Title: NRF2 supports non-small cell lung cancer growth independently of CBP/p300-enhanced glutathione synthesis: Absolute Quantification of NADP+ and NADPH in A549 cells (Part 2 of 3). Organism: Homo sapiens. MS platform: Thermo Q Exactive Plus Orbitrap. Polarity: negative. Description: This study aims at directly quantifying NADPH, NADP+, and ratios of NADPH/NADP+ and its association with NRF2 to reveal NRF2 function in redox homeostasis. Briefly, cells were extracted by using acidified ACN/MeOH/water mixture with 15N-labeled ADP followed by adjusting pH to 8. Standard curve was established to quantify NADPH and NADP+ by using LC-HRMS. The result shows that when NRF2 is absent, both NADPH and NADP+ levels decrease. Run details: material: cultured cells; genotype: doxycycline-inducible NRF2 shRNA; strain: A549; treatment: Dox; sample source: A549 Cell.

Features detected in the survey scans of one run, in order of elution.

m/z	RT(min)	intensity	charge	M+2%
80.917	1.13	5.3e5	-	-
78.919	1.13	4.4e5	-	-
260.946	1.13	2.8e5	-	-
221.012	1.13	1.9e5	-	-
250.917	1.13	1.8e5	-	-
206.981	1.13	1.6e5	-	-
213.005	1.13	1.4e5	-	-
232.890	1.13	1.2e5	-	-
256.934	1.13	9.6e4	-	-
236.902	1.13	9.6e4	-	-
132.900	1.13	9.5e4	-	-
262.943	1.13	8.8e4	-	-
308.876	1.13	8.1e4	-	-
137.892	1.13	8.0e4	-	-
171.832	1.13	7.7e4	-	-
214.884	1.13	7.1e4	-	-
201.968	1.13	6.8e4	-	-
102.957	1.14	1.3e6	-	-
115.021	1.14	4.5e5	-	-
160.977	1.14	3.3e5	-	-
148.008	1.14	2.2e5	-	-
135.895	1.14	2.1e5	-	-
128.960	1.14	1.9e5	-	-
132.921	1.14	1.5e5	-	-
169.834	1.14	1.4e5	-	-
118.931	1.14	1.4e5	-	-
167.837	1.14	1.3e5	-	-
322.077	1.14	1.2e5	-	-
114.025	1.14	1.1e5	-	-
246.931	1.14	9.0e4	-	-
255.822	1.14	8.6e4	-	-
460.649	1.14	7.7e4	-	-
130.890	1.14	1.5e6	-	-
222.090	1.14	1.1e6	1	37
329.923	1.14	8.7e5	-	-
155.912	1.14	6.8e5	1	76
136.892	1.14	6.3e5	-	-
130.051	1.14	6.2e5	-	-
160.062	1.14	5.0e5	-	-
74.025	1.14	4.9e5	-	-
116.036	1.14	4.7e5	-	-
98.025	1.14	2.8e5	-	-
293.051	1.14	2.3e5	-	-
236.096	1.14	2.3e5	-	-
159.906	1.14	1.5e5	-	-
344.731	1.14	1.4e5	-	-
221.958	1.14	1.4e5	-	-
334.913	1.14	1.4e5	-	-
84.046	1.14	1.3e5	-	-
434.893	1.14	1.3e5	-	-
256.078	1.14	1.3e5	-	-
287.990	1.14	1.3e5	-	-
182.930	1.14	1.2e5	-	-
190.055	1.14	1.1e5	-	-
99.926	1.14	1.0e5	-	-
223.955	1.14	1.0e5	-	-
260.925	1.14	9.8e4	-	-
104.036	1.14	9.7e4	-	-
474.625	1.14	8.0e4	-	-
416.667	1.14	7.8e4	-	-
144.031	1.14	7.7e4	-	-
212.887	1.14	7.6e4	-	-
204.005	1.14	6.8e4	-	-
218.104	1.15	1.6e6	1	-
128.893	1.15	1.4e6	-	-
217.083	1.15	9.2e5	1	-
270.976	1.15	7.7e5	-	-
268.801	1.15	5.4e5	-	-
251.945	1.15	5.3e5	-	-
254.080	1.15	4.4e5	-	-
288.986	1.15	3.2e5	-	-
250.112	1.15	2.6e5	1	35
226.873	1.15	2.5e5	-	-
128.901	1.15	1.9e5	-	-
342.734	1.15	1.6e5	-	-
288.769	1.15	1.5e5	-	-
358.708	1.15	1.4e5	-	-
173.057	1.15	1.3e5	-	-
277.123	1.15	1.3e5	-	-
360.705	1.15	1.0e5	-	-
256.960	1.15	9.8e4	-	-
293.176	1.15	9.5e4	-	-
238.093	1.15	9.3e4	-	-
255.939	1.15	9.3e4	-	-
210.974	1.15	9.2e4	-	-
476.622	1.15	8.7e4	-	-
400.693	1.15	7.4e4	-	-
109.901	1.15	6.6e4	-	-
252.942	1.16	2.0e6	-	-
174.964	1.16	8.2e5	-	-
284.775	1.16	6.4e5	-	-
104.954	1.16	5.0e5	-	-
282.778	1.16	3.9e5	-	-
270.798	1.16	3.4e5	-	-
266.804	1.16	3.2e5	-	-
176.962	1.16	2.9e5	-	-
209.068	1.16	2.3e5	-	-
197.029	1.16	2.3e5	-	-
173.968	1.16	2.2e5	-	-
228.870	1.16	2.1e5	-	-
